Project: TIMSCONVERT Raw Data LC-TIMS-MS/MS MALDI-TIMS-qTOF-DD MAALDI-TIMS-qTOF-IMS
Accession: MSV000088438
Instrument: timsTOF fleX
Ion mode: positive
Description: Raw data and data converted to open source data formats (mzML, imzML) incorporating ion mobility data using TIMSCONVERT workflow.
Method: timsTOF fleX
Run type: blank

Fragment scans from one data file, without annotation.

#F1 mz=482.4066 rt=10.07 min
283.176 = 1000; 283.179 = 706; 283.181 = 494; 482.409 = 385; 133.087 = 331; 465.382 = 284; 283.184 = 261; 177.115 = 259; 100.079 = 238; 283.173 = 198; 284.185 = 189; 100.074 = 187; 149.098 = 182; 259.049 = 182

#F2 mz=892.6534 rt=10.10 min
892.661 = 1000; 892.657 = 530; 892.666 = 441; 133.089 = 417; 892.652 = 392; 133.091 = 375; 133.085 = 300; 133.087 = 284; 177.115 = 274; 133.092 = 273; 892.643 = 256; 117.091 = 246; 103.041 = 221; 107.084 = 199

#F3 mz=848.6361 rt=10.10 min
133.089 = 1000; 848.634 = 821; 133.087 = 585; 848.638 = 525; 848.629 = 358; 848.625 = 338; 635.388 = 195; 177.117 = 118; 309.197 = 92; 115.075 = 77; 99.117 = 76; 177.115 = 76; 636.384 = 70; 103.041 = 69

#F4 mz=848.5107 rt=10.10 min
105.072 = 1000; 848.510 = 568; 848.523 = 546; 848.519 = 479; 131.087 = 387; 133.087 = 360; 105.074 = 290; 223.156 = 288; 177.092 = 268; 149.063 = 223; 147.088 = 218; 134.093 = 216; 112.054 = 206; 225.134 = 194

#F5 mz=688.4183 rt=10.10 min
105.072 = 1000; 105.070 = 674; 105.074 = 302; 688.417 = 229; 105.067 = 227; 688.421 = 211; 287.693 = 160; 544.076 = 150; 121.066 = 145; 125.103 = 142; 647.125 = 142; 688.425 = 140; 672.395 = 131; 401.226 = 129

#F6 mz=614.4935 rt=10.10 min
415.258 = 1000; 415.261 = 632; 614.487 = 607; 415.264 = 448; 133.089 = 401; 614.498 = 354; 614.491 = 312; 97.101 = 254; 183.215 = 240; 415.255 = 223; 103.041 = 217; 133.087 = 212; 133.085 = 209; 265.166 = 201

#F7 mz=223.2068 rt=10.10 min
223.208 = 1000; 223.205 = 440; 105.074 = 379; 153.126 = 256; 97.063 = 240; 153.130 = 227; 223.210 = 217; 153.128 = 129; 154.133 = 97

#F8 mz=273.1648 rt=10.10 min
118.993 = 1000; 174.857 = 771; 128.986 = 719; 116.934 = 709; 190.806 = 333

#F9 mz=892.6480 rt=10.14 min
892.652 = 1000; 133.083 = 356; 173.062 = 322; 177.104 = 322; 133.091 = 292; 178.115 = 224; 177.119 = 197; 679.408 = 173; 441.280 = 139; 591.365 = 112; 609.401 = 47; 811.687 = 37; 849.306 = 34

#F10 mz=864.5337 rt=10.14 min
864.530 = 1000; 133.087 = 798; 105.072 = 412; 105.082 = 342; 103.041 = 321; 147.084 = 321; 105.070 = 313; 105.074 = 255; 198.129 = 255; 862.617 = 152; 223.092 = 45

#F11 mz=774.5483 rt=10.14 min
103.041 = 1000; 133.089 = 746; 561.318 = 358; 103.057 = 340; 147.069 = 328; 103.038 = 302; 97.104 = 284; 113.063 = 265; 265.163 = 216; 562.292 = 209; 113.110 = 134; 227.130 = 108; 103.872 = 101; 431.476 = 37

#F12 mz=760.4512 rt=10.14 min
105.072 = 1000; 105.070 = 576; 760.459 = 546; 105.074 = 431; 105.069 = 372; 431.948 = 308; 133.087 = 272; 106.075 = 263; 131.091 = 245; 133.085 = 234; 133.089 = 215; 702.360 = 186; 743.429 = 175; 165.094 = 168

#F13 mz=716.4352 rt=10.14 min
105.072 = 1000; 716.435 = 540; 716.426 = 313; 102.069 = 303; 133.087 = 303; 434.774 = 273; 716.431 = 263; 610.716 = 256; 716.439 = 249; 121.062 = 244; 121.066 = 236; 147.103 = 236; 296.207 = 236; 131.086 = 227

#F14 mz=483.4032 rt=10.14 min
284.182 = 1000; 283.179 = 850; 283.173 = 521; 133.087 = 377; 460.197 = 275; 304.257 = 269; 161.119 = 252; 284.179 = 229; 467.556 = 227; 445.159 = 218; 465.382 = 198; 353.137 = 195; 255.180 = 190; 286.197 = 190

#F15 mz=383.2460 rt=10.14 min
107.071 = 1000; 108.077 = 759; 105.069 = 544; 107.074 = 506; 107.084 = 487; 187.029 = 475; 360.234 = 468; 365.305 = 468; 157.068 = 456; 255.119 = 437; 109.100 = 430; 242.013 = 335; 338.346 = 329; 282.132 = 304

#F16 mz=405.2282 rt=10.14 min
325.275 = 1000; 325.272 = 390; 325.270 = 320; 326.276 = 73; 130.031 = 58; 185.078 = 50; 129.053 = 41; 326.279 = 36; 113.978 = 33; 405.227 = 32; 109.101 = 31; 113.099 = 31; 135.080 = 31; 326.285 = 30

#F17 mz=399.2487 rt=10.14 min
299.165 = 1000; 199.075 = 599; 399.253 = 460; 299.159 = 392; 129.020 = 256; 299.162 = 256; 299.168 = 256; 101.098 = 232; 199.073 = 228; 199.091 = 200; 263.201 = 190; 319.191 = 169; 299.170 = 150; 114.092 = 148

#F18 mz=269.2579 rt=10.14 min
186.224 = 1000; 102.128 = 493; 186.226 = 455; 186.222 = 419; 186.239 = 240; 186.228 = 230; 186.219 = 192; 229.003 = 185; 187.226 = 143

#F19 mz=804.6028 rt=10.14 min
804.607 = 1000; 133.089 = 665; 804.594 = 285; 177.117 = 139; 591.362 = 101; 134.092 = 74; 591.354 = 61; 161.117 = 52; 592.361 = 50; 543.185 = 49; 107.071 = 46; 131.073 = 45; 135.093 = 45; 789.590 = 44

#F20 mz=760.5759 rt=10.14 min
760.581 = 1000; 760.577 = 731; 133.089 = 436; 760.585 = 372; 760.572 = 309; 133.087 = 273; 547.332 = 129; 133.091 = 112; 133.083 = 79; 134.092 = 75; 548.342 = 57; 547.325 = 56; 327.202 = 50; 135.105 = 49

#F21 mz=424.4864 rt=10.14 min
424.493 = 1000; 424.489 = 669; 172.209 = 551; 144.176 = 212

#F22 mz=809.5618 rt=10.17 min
809.564 = 1000; 807.614 = 100; 121.068 = 78; 731.491 = 75; 769.265 = 13

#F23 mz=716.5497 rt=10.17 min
716.549 = 1000; 716.553 = 781; 133.087 = 645; 133.089 = 490; 716.557 = 487; 503.307 = 291; 133.085 = 183; 716.545 = 158; 503.303 = 154; 503.310 = 122; 133.091 = 96; 133.092 = 86; 177.115 = 71; 175.097 = 51

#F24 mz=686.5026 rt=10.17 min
686.511 = 1000; 686.507 = 747; 103.041 = 568; 103.039 = 519; 686.503 = 444; 133.087 = 417; 686.499 = 374; 473.266 = 371; 103.042 = 150; 133.089 = 146; 95.087 = 124; 97.101 = 98; 147.075 = 98; 103.083 = 91

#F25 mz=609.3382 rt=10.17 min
609.339 = 1000; 609.342 = 970; 609.350 = 167; 608.391 = 64; 608.980 = 32; 608.874 = 28; 609.409 = 17

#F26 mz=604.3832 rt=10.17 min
263.168 = 1000; 177.132 = 896; 604.387 = 850; 121.066 = 640; 163.078 = 547; 475.234 = 356; 164.083 = 268; 531.299 = 261; 207.103 = 246; 244.127 = 227; 263.173 = 214; 179.137 = 159; 532.298 = 157; 475.220 = 131

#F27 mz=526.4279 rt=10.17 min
327.205 = 1000; 327.208 = 503; 526.433 = 502; 327.202 = 376; 221.140 = 285; 509.405 = 262; 328.212 = 224; 98.994 = 217; 509.373 = 182; 455.096 = 178; 327.210 = 168; 509.409 = 164; 339.187 = 156; 109.103 = 150

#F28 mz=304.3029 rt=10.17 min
304.303 = 1000; 304.301 = 262; 304.306 = 219; 212.240 = 119; 212.245 = 77; 212.238 = 68; 160.115 = 66; 213.243 = 66; 257.264 = 42

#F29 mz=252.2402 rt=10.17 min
95.085 = 1000; 95.087 = 991; 233.229 = 991; 111.121 = 935; 109.065 = 881; 252.242 = 844; 111.081 = 752; 177.165 = 725; 177.167 = 715; 107.085 = 614; 107.089 = 578; 179.184 = 486; 191.188 = 385; 137.133 = 312

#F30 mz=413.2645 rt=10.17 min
413.270 = 1000; 401.352 = 332; 413.264 = 257; 125.052 = 249; 362.691 = 213; 391.192 = 198; 413.267 = 134; 223.028 = 103

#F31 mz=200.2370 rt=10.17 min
200.241 = 1000; 200.238 = 439; 200.236 = 218; 116.144 = 100; 116.146 = 66; 117.147 = 22; 108.044 = 15

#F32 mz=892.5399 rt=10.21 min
105.072 = 1000; 892.544 = 747; 892.539 = 595; 131.089 = 510; 105.069 = 477; 892.534 = 385; 107.074 = 359; 149.102 = 329; 134.088 = 299; 197.229 = 237; 892.553 = 230; 133.091 = 201; 251.144 = 201; 105.074 = 194

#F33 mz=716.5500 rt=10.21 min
716.553 = 1000; 716.557 = 440; 133.087 = 368; 133.089 = 249; 503.307 = 145; 716.545 = 140; 503.310 = 103; 503.303 = 92; 133.083 = 83; 606.424 = 72; 134.088 = 37; 503.314 = 37; 503.346 = 35; 503.317 = 35

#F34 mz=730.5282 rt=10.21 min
730.529 = 1000; 730.538 = 903; 103.041 = 628; 103.039 = 398; 133.087 = 373; 103.042 = 325; 730.525 = 268; 730.534 = 257; 131.073 = 226; 119.071 = 213; 133.085 = 157; 133.089 = 126; 103.038 = 119; 500.273 = 105

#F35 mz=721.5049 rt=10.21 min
721.511 = 1000; 721.498 = 497; 372.130 = 139; 719.534 = 61

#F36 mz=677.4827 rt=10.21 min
677.482 = 1000; 677.473 = 687; 677.490 = 541; 149.136 = 111; 411.194 = 89; 652.107 = 69; 675.537 = 69; 121.068 = 65

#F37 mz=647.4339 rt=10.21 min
647.434 = 1000; 647.438 = 429; 647.430 = 180; 487.159 = 127; 222.995 = 87; 613.296 = 86; 471.336 = 83; 645.486 = 71; 402.157 = 68; 645.461 = 66; 571.990 = 40; 517.038 = 36; 539.031 = 33

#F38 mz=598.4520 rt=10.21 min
598.454 = 1000; 103.039 = 883; 385.211 = 723; 598.450 = 558; 598.457 = 459; 103.041 = 425; 385.207 = 391; 385.214 = 352; 133.089 = 158; 598.446 = 153; 385.217 = 132; 133.085 = 127; 103.042 = 116; 133.087 = 101

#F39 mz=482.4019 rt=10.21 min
283.179 = 1000; 283.168 = 679; 283.176 = 515; 283.181 = 309; 283.189 = 266; 283.173 = 236; 465.378 = 187; 177.113 = 170; 265.168 = 168; 263.239 = 155; 147.982 = 151; 284.179 = 151; 133.089 = 147; 284.182 = 140

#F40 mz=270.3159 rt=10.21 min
270.319 = 1000; 270.317 = 686; 187.226 = 26; 186.224 = 18; 187.228 = 12; 102.130 = 10; 186.219 = 10; 186.230 = 9

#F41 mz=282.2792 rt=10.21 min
282.283 = 1000; 282.281 = 662; 265.256 = 579; 97.104 = 307; 248.247 = 252; 95.090 = 248; 123.119 = 244; 247.248 = 240; 128.110 = 236; 114.092 = 217; 170.156 = 205; 163.151 = 177; 223.033 = 83

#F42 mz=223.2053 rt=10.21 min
223.205 = 1000; 223.208 = 743; 107.085 = 247; 153.130 = 214; 125.094 = 209; 103.058 = 171; 149.134 = 171; 181.163 = 79

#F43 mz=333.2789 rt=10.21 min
95.087 = 1000; 103.039 = 498; 123.119 = 487; 97.099 = 477; 97.104 = 467; 121.104 = 457; 105.070 = 442; 293.268 = 416; 95.085 = 391; 96.091 = 391; 121.102 = 376; 205.193 = 376; 161.133 = 371; 121.101 = 360

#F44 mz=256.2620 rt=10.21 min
256.266 = 1000; 256.264 = 347; 256.269 = 227; 256.271 = 160; 256.304 = 109; 256.307 = 84; 256.302 = 60

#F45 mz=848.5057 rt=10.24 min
848.500 = 1000; 105.070 = 791; 149.098 = 495; 177.117 = 396; 133.091 = 368; 121.071 = 345; 105.074 = 332; 177.115 = 332; 101.060 = 277; 105.072 = 277; 833.282 = 255; 121.066 = 245; 225.127 = 245; 105.069 = 218

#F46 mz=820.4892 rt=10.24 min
105.070 = 1000; 105.072 = 696; 820.495 = 581; 802.399 = 360; 820.499 = 353; 820.490 = 287; 131.071 = 254; 133.087 = 201; 133.085 = 188; 803.478 = 182; 269.156 = 178; 165.094 = 158; 672.403 = 139; 414.212 = 135

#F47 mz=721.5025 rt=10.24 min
721.511 = 1000; 721.503 = 256; 721.507 = 256; 133.087 = 57; 506.321 = 51; 679.321 = 9

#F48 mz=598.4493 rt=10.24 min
103.041 = 1000; 598.454 = 989; 385.211 = 600; 386.207 = 280; 233.116 = 242; 598.446 = 210; 103.054 = 156; 235.122 = 154; 131.073 = 140; 347.164 = 124; 386.219 = 117; 134.093 = 113; 133.085 = 70; 165.131 = 57

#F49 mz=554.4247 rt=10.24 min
103.041 = 1000; 341.183 = 863; 554.431 = 632; 554.424 = 535; 554.428 = 498; 341.186 = 478; 103.039 = 312; 341.180 = 279; 295.177 = 251; 103.044 = 213; 177.115 = 170; 103.042 = 148; 147.067 = 133; 341.174 = 131

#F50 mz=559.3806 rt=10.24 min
559.384 = 1000; 559.388 = 967; 559.380 = 255; 559.376 = 129; 559.373 = 125; 317.274 = 79; 317.175 = 66; 125.102 = 65; 327.205 = 59; 445.232 = 58; 190.935 = 57; 414.305 = 54; 528.179 = 51; 528.153 = 49

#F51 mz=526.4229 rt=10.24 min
327.202 = 1000; 327.205 = 523; 100.077 = 500; 509.391 = 497; 526.422 = 459; 283.176 = 365; 413.116 = 358; 221.142 = 328; 133.087 = 294; 107.089 = 291; 327.208 = 291; 125.001 = 281; 469.153 = 277; 177.117 = 270

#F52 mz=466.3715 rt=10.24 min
253.131 = 1000; 103.041 = 698; 253.134 = 612; 235.122 = 385; 253.126 = 328; 253.129 = 324; 121.088 = 300; 207.124 = 284; 103.039 = 258; 103.042 = 221; 254.130 = 137; 131.001 = 119; 466.374 = 116; 121.102 = 115

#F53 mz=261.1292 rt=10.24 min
261.131 = 1000; 202.805 = 592; 243.088 = 575; 221.829 = 383; 204.004 = 375; 98.061 = 292; 158.191 = 208; 175.993 = 208

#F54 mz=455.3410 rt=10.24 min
221.142 = 1000; 177.117 = 852; 221.140 = 606; 403.803 = 569; 340.209 = 546; 134.090 = 458; 340.215 = 454; 210.125 = 394; 103.044 = 380; 243.157 = 356; 232.906 = 329; 111.041 = 324; 340.212 = 319; 355.731 = 319

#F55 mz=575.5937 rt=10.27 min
270.317 = 1000; 270.314 = 611; 270.322 = 508; 270.319 = 409; 271.320 = 97; 271.318 = 59

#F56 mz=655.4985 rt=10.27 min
459.283 = 1000; 133.087 = 573; 460.289 = 375; 459.289 = 359; 459.286 = 278; 299.258 = 246; 615.192 = 243; 221.140 = 240; 134.093 = 233; 136.079 = 223; 602.384 = 220; 461.283 = 214; 371.228 = 207; 221.142 = 197

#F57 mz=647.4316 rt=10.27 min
647.438 = 1000; 647.430 = 486; 647.434 = 445; 591.047 = 316; 573.987 = 271; 647.426 = 252; 489.086 = 248; 550.049 = 243; 430.259 = 234; 420.248 = 211; 227.070 = 202; 397.235 = 161; 489.079 = 161; 597.001 = 55

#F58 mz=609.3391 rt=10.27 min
609.342 = 1000; 609.339 = 559; 609.346 = 300; 609.335 = 286; 375.037 = 78; 569.057 = 42; 489.075 = 39; 167.857 = 34; 315.186 = 15

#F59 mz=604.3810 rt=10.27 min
263.168 = 1000; 604.383 = 854; 177.132 = 580; 163.074 = 312; 475.241 = 244; 475.231 = 210; 178.134 = 173; 207.105 = 151; 163.078 = 148; 532.301 = 138; 121.068 = 135; 531.299 = 127; 121.071 = 115; 219.142 = 93

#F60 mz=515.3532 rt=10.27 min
515.357 = 1000; 515.361 = 687; 515.350 = 566; 515.354 = 413; 319.140 = 167; 465.221 = 144; 193.125 = 139; 335.168 = 127; 419.131 = 111; 463.321 = 93; 483.229 = 90; 395.250 = 84; 103.097 = 65

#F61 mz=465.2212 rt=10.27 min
253.131 = 1000; 253.134 = 332; 103.041 = 328; 253.129 = 312; 133.087 = 187; 103.039 = 158; 103.042 = 151; 235.118 = 127; 103.038 = 103; 121.088 = 97; 207.126 = 95; 449.353 = 62; 103.075 = 55; 450.348 = 52

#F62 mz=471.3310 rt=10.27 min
471.332 = 1000; 471.336 = 412; 471.329 = 327; 105.955 = 75; 410.163 = 54; 125.098 = 52; 433.224 = 44; 397.175 = 44; 397.172 = 42; 430.341 = 41; 385.142 = 41; 411.172 = 41; 429.165 = 41; 457.212 = 38

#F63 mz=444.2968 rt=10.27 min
347.317 = 1000; 347.320 = 917; 347.314 = 354; 151.098 = 225; 348.322 = 207; 133.089 = 126; 348.325 = 118; 348.319 = 114; 151.100 = 59; 151.101 = 58; 349.325 = 54; 361.170 = 54; 133.085 = 52; 152.104 = 49

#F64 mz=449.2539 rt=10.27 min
369.300 = 1000; 369.303 = 399; 370.303 = 239; 369.297 = 228; 370.306 = 114; 370.300 = 85; 371.301 = 49; 449.249 = 47; 369.367 = 29; 330.193 = 27; 449.259 = 27; 265.127 = 25; 449.256 = 24; 366.161 = 23

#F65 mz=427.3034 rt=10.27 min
427.304 = 1000; 347.317 = 506; 427.301 = 322; 427.307 = 264; 347.320 = 171; 155.179 = 138; 348.325 = 138; 155.187 = 122; 357.232 = 115; 348.322 = 109; 311.192 = 99; 99.118 = 97; 348.319 = 84; 344.211 = 80

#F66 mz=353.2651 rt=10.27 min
353.267 = 1000; 353.270 = 675; 353.264 = 323; 113.078 = 191; 347.208 = 159; 317.290 = 143; 123.117 = 133; 133.089 = 133; 317.251 = 131; 115.965 = 125; 331.216 = 114; 195.124 = 112; 335.278 = 108; 195.128 = 94

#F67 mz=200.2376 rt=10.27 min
200.241 = 1000; 200.238 = 770; 116.144 = 81; 116.146 = 74; 116.142 = 29; 114.130 = 6

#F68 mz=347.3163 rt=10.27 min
239.240 = 1000; 239.245 = 965; 151.098 = 556; 313.281 = 485; 100.120 = 475; 313.284 = 348; 239.238 = 344; 151.096 = 333; 239.243 = 313; 347.317 = 313; 239.235 = 308; 97.102 = 303; 133.089 = 283; 221.231 = 237

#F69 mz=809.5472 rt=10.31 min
809.559 = 1000; 809.550 = 585; 809.555 = 411; 124.082 = 398; 102.093 = 336; 173.121 = 336; 619.314 = 183; 749.374 = 104; 468.123 = 95; 809.537 = 95; 539.266 = 54

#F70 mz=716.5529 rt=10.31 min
716.553 = 1000; 716.549 = 783; 716.562 = 574; 716.545 = 397; 133.089 = 368; 716.557 = 345; 133.091 = 322; 130.161 = 188; 503.307 = 156; 121.099 = 111; 131.163 = 92; 371.225 = 92; 131.167 = 89; 133.087 = 81

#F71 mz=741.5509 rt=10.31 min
101.061 = 1000; 173.121 = 245; 101.064 = 190; 245.180 = 125; 173.125 = 98; 102.063 = 84; 723.529 = 70; 317.234 = 45; 723.571 = 37; 726.537 = 33; 150.033 = 27; 725.532 = 26; 318.245 = 24; 103.066 = 24

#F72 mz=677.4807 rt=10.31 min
677.482 = 1000; 677.490 = 321; 677.486 = 312; 133.089 = 195; 677.477 = 137; 247.218 = 86; 595.126 = 77; 381.291 = 72; 600.465 = 69; 675.529 = 61; 675.537 = 54; 675.447 = 48; 461.229 = 47; 638.275 = 46

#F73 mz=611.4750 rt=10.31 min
415.258 = 1000; 415.261 = 652; 415.251 = 605; 415.264 = 313; 416.260 = 258; 133.089 = 212; 133.085 = 209; 416.257 = 166; 221.142 = 163; 397.244 = 160; 133.087 = 148; 200.241 = 148; 177.110 = 144; 113.099 = 121

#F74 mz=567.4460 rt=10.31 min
371.231 = 1000; 371.234 = 610; 371.228 = 290; 133.089 = 178; 177.115 = 166; 372.236 = 160; 283.176 = 153; 222.144 = 130; 282.878 = 130; 283.173 = 112; 284.179 = 104; 567.452 = 92; 486.165 = 88; 133.087 = 86

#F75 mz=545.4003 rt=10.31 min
545.404 = 1000; 545.408 = 855; 545.401 = 443; 163.117 = 68; 315.155 = 59; 509.291 = 57; 345.208 = 56; 511.101 = 44; 121.066 = 43; 348.207 = 42

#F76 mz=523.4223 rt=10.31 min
327.205 = 1000; 327.208 = 460; 327.202 = 236; 133.085 = 125; 328.209 = 117; 328.215 = 112; 293.128 = 93; 442.150 = 86; 179.965 = 85; 283.181 = 85; 177.117 = 76; 149.020 = 75; 328.203 = 69; 328.206 = 65

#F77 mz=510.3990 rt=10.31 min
297.159 = 1000; 297.156 = 638; 103.041 = 493; 103.042 = 402; 297.154 = 349; 510.404 = 332; 133.089 = 309; 327.205 = 141; 510.394 = 137; 131.071 = 124; 298.165 = 116; 251.152 = 105; 327.202 = 95; 510.401 = 88

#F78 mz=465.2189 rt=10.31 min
253.131 = 1000; 253.129 = 487; 103.041 = 307; 253.126 = 243; 253.134 = 219; 103.038 = 128; 254.133 = 126; 103.039 = 119; 207.126 = 116; 121.087 = 115; 103.079 = 111; 235.120 = 111; 449.356 = 96; 133.089 = 80

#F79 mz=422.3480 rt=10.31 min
209.105 = 1000; 163.098 = 996; 209.102 = 772; 103.041 = 604; 103.039 = 555; 103.042 = 462; 210.107 = 403; 163.100 = 386; 191.092 = 386; 209.107 = 368; 163.096 = 192; 209.100 = 177; 163.094 = 171; 191.094 = 167

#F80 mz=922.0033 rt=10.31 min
922.016 = 1000; 922.006 = 461; 707.693 = 423; 786.365 = 236; 626.492 = 214; 805.948 = 154

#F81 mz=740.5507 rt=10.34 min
101.061 = 1000; 101.060 = 597; 173.116 = 210; 173.118 = 192; 101.063 = 173; 173.123 = 152; 245.177 = 142; 102.065 = 141; 740.554 = 135; 245.175 = 130; 740.550 = 82; 173.121 = 65; 317.234 = 57; 723.524 = 56

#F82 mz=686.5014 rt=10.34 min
103.041 = 1000; 686.511 = 634; 686.507 = 504; 686.503 = 476; 103.039 = 387; 127.148 = 214; 117.093 = 195; 285.283 = 173; 103.076 = 169; 373.234 = 169; 653.468 = 169; 686.495 = 169; 205.148 = 165; 97.102 = 160

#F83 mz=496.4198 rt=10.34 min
283.179 = 1000; 283.176 = 386; 496.421 = 209; 283.173 = 207; 133.087 = 129; 496.417 = 119; 133.089 = 115; 284.179 = 112; 284.177 = 76; 479.394 = 61; 284.182 = 51; 479.401 = 48; 177.115 = 41; 133.085 = 38

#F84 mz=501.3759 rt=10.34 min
501.380 = 1000; 501.376 = 940; 501.373 = 262; 494.725 = 41; 420.190 = 37; 377.170 = 29; 379.165 = 28; 103.132 = 16

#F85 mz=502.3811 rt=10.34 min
502.382 = 1000; 502.385 = 808; 502.378 = 443; 215.093 = 161; 438.191 = 157; 97.995 = 148; 502.375 = 128; 271.195 = 126; 101.063 = 124; 381.146 = 122; 460.231 = 122; 419.147 = 105; 415.187 = 95; 453.328 = 87

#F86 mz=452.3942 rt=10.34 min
239.150 = 1000; 239.152 = 705; 133.087 = 120; 133.091 = 75; 240.155 = 72; 133.089 = 55; 195.126 = 49; 151.100 = 42; 133.085 = 40; 240.158 = 40; 221.142 = 38; 178.119 = 36; 436.341 = 36; 435.374 = 33

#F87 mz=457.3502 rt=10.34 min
457.354 = 1000; 457.351 = 896; 397.194 = 15; 154.933 = 15; 361.170 = 14; 333.143 = 13; 380.190 = 13; 365.166 = 11; 419.170 = 10; 411.169 = 7; 361.173 = 6

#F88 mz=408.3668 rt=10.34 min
195.124 = 1000; 195.126 = 846; 195.128 = 324; 133.087 = 205; 133.089 = 113; 107.072 = 80; 177.113 = 65; 372.300 = 54; 367.192 = 53; 178.119 = 44; 196.127 = 44; 133.091 = 38; 196.125 = 37; 196.130 = 35

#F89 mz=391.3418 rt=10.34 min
149.026 = 1000; 149.024 = 392; 149.022 = 302; 116.071 = 219; 150.029 = 204; 149.032 = 198; 226.264 = 185; 167.037 = 120; 351.286 = 34

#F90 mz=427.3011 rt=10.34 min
427.307 = 1000; 427.304 = 722; 347.317 = 698; 347.320 = 621; 411.175 = 532; 411.313 = 508; 347.323 = 427; 151.098 = 423; 124.994 = 419; 127.151 = 407; 347.314 = 375; 153.109 = 367; 348.319 = 343; 385.186 = 294

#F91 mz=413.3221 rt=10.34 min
413.325 = 1000; 413.328 = 773; 413.322 = 130; 371.167 = 29; 124.003 = 25; 147.100 = 24; 111.119 = 20; 116.050 = 19; 217.105 = 18; 372.163 = 18; 158.995 = 14; 348.336 = 14; 100.080 = 13; 355.085 = 13
